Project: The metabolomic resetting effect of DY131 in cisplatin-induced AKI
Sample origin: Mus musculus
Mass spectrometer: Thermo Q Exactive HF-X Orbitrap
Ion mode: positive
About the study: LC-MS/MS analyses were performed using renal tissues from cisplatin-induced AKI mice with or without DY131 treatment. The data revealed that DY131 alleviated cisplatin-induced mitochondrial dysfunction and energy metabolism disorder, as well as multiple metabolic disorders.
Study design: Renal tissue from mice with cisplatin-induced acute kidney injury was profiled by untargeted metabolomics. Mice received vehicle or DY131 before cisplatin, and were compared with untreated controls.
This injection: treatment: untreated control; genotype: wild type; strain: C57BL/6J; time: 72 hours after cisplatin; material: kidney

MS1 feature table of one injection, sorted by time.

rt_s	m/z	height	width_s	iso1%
443	619.9	2.1e4	4	-
443	391.1	1.8e4	6	-
444	575.1	1.9e5	4	-
444	295.1	9.2e4	6	-
444	238.2	3.0e4	18	-
445	582.1	2.2e5	4	-
445	191.1	2.2e5	5	-
445	365.2	2.0e5	7	-
445	342.1	4.2e4	5	-
445	289.3	2.1e4	14	-
446	275.1	2.4e5	5	-
446	810.1	2.0e5	4	30
447	500.1	3.0e5	7	18
447	83.1	2.2e5	33	-
447	271.1	1.6e5	12	-
447	327.1	1.3e5	5	-
447	530.1	1.0e5	10	-
447	274.1	4.4e4	10	-
447	518.1	3.2e4	9	-
448	389.2	2.9e5	4	-
448	109.1	1.3e5	69	-
448	285.1	1.3e5	4	24
448	260.1	5.7e4	11	-
448	467.0	1.2e5	7	-
448	310.2	9.7e4	7	-
448	485.1	8.5e4	5	-
448	292.1	6.7e4	9	-
448	915.2	4.5e4	4	-
448	244.1	3.0e4	5	-
449	468.1	2.6e5	6	18
449	264.0	1.6e5	5	18
449	412.1	1.6e5	4	-
449	559.1	1.2e5	4	-
449	386.0	5.2e4	6	-
449	161.0	4.8e4	18	-
449	392.0	3.7e4	4	-
449	419.3	3.4e4	12	-
450	370.0	3.6e5	6	-
450	282.1	3.1e5	4	-
450	208.2	2.9e5	36	17
450	695.1	2.6e5	5	26
450	269.1	1.4e5	4	-
450	717.1	8.1e4	4	-
450	300.2	4.9e4	6	-
450	531.0	2.6e4	8	-
450	315.1	2.0e4	10	-
451	225.2	1.3e5	32	-
451	268.1	1.3e5	5	-
451	450.1	6.2e4	5	-
451	256.3	6.0e4	34	-
451	107.1	2.6e4	38	-
452	235.1	2.8e5	4	-
452	253.1	4.5e4	13	-
453	288.3	1.9e5	19	-
453	263.0	1.1e5	9	-
453	190.1	1.1e5	5	-
453	257.0	1.0e5	5	-
453	251.0	7.0e4	6	-
453	214.0	6.8e4	6	-
453	80.0	5.6e4	8	-
453	425.0	2.5e4	5	-
454	126.1	2.4e5	6	-
454	587.3	2.2e5	5	-
454	168.1	1.9e5	5	-
454	405.0	1.5e5	4	-
454	587.8	1.3e5	5	-
454	630.1	1.2e5	4	-
454	848.1	5.8e4	4	-
454	127.1	5.3e4	36	-
454	108.1	5.2e4	58	-
454	212.2	5.1e4	33	-
454	419.2	1.8e4	6	-
454	311.0	1.5e4	4	-
455	341.1	2.5e5	8	-
455	318.1	1.2e5	5	-
455	353.1	9.9e4	4	-
455	266.0	6.5e4	8	-
455	307.1	1.8e4	7	-
456	364.1	3.4e5	7	-
456	351.2	1.6e5	7	-
456	256.3	6.0e4	4	-
456	322.1	4.5e4	5	-
456	289.3	4.4e4	10	-
456	238.2	2.8e4	15	-
457	542.1	2.5e5	5	-
457	219.1	1.8e5	8	9
457	524.1	1.3e5	4	-
457	428.0	1.3e5	5	-
457	686.1	8.3e4	4	-
457	221.1	7.6e4	5	-
457	317.1	5.1e4	6	-
457	382.1	4.8e4	4	-
457	784.1	4.2e4	5	-
457	74.1	3.6e4	11	-
457	177.1	2.8e4	21	-
458	182.1	2.3e5	5	9
458	409.2	2.7e4	5	-
458	295.1	1.9e4	6	-
459	335.1	1.4e5	4	-
459	232.1	7.5e4	5	-
459	359.0	6.4e4	5	-
460	196.0	1.2e5	10	-
460	163.1	4.6e4	7	-
460	133.1	3.4e4	24	-
461	375.1	1.8e5	7	-
461	842.1	4.6e4	11	-
461	200.1	4.6e4	7	-
461	287.1	4.3e4	5	-
461	278.1	3.7e4	13	-
461	303.2	2.8e4	5	-
461	246.1	1.3e5	5	-
461	497.1	4.1e4	5	-
461	81.0	1.8e4	15	-
462	319.1	2.2e5	5	-
462	298.2	1.1e5	13	-
462	243.1	4.1e4	20	-
462	536.2	2.1e4	9	-
463	420.2	1.4e5	5	-
463	465.1	1.4e5	5	-
463	289.1	7.5e4	9	-
463	265.0	7.2e4	7	-
463	256.3	6.2e4	11	-
463	140.1	6.1e4	17	-
463	441.1	3.7e4	5	-
463	230.1	3.2e4	4	-
463	191.1	2.1e4	20	-
463	189.1	2.0e4	5	-
463	286.1	2.0e4	14	-
464	423.0	2.4e5	5	-
464	486.0	1.7e5	4	-
464	511.1	1.3e5	4	-
464	210.0	5.3e4	10	-
464	308.2	4.6e4	8	-
464	306.1	3.4e4	4	-
464	605.1	2.5e4	6	-
465	300.1	1.8e5	4	-
465	202.1	1.6e5	5	-
465	273.1	1.1e5	6	-
465	416.1	4.0e4	4	-
465	299.2	2.2e4	16	-
466	83.1	2.2e5	37	-
466	204.1	2.2e5	7	-
466	584.1	1.9e5	6	-
466	186.1	1.3e5	7	-
466	192.0	6.4e4	8	-
466	228.2	4.2e4	19	-
466	284.2	4.2e4	13	-
466	167.1	3.1e4	73	-
466	297.1	2.9e4	8	-
467	324.2	2.1e5	7	20
467	322.0	1.0e5	5	-
467	422.0	7.9e4	7	-
467	719.1	6.9e4	4	-
467	178.1	6.2e4	5	-
467	396.1	4.4e4	5	-
467	260.1	4.3e4	7	-
467	190.1	3.6e4	24	-
467	328.2	3.2e4	38	-
468	371.0	3.0e5	7	-
468	380.1	1.3e5	5	-
468	706.2	9.5e4	4	-
468	337.1	7.1e4	27	-
468	233.1	6.6e4	16	-
468	314.2	6.2e4	4	-
468	387.0	5.8e4	6	-
468	212.2	5.3e4	12	-
468	146.1	5.1e4	42	-
468	369.1	5.0e4	11	-
468	312.1	4.9e4	7	-
468	311.1	3.6e4	18	-
468	294.0	2.8e4	7	-
468	250.1	2.5e4	13	-
468	257.2	1.6e4	15	-
469	447.1	3.5e5	4	-
469	324.1	3.4e5	4	12
469	315.1	4.4e4	8	-
469	209.2	4.3e4	15	-
469	428.2	3.9e4	5	-
469	915.1	3.2e4	4	-
469	753.1	3.2e4	4	-
469	522.2	2.8e4	4	-
470	427.0	3.6e4	7	-
470	499.0	3.2e4	7	-
470	150.1	2.4e4	16	-
471	277.1	2.3e5	5	-
471	313.0	9.4e4	6	-
471	224.1	8.5e4	7	-
471	270.1	3.0e4	4	-
471	304.1	2.7e4	10	-
471	214.1	2.0e4	6	-
472	284.1	3.3e5	6	10
472	302.1	1.8e5	6	-
472	341.0	7.5e4	5	-
472	344.1	5.9e4	7	-
472	74.1	3.7e4	7	-
472	200.1	3.4e4	10	-
472	302.2	2.9e4	8	-
472	267.1	2.2e4	6	-
472	322.2	1.7e4	8	-
473	370.1	3.9e4	8	-
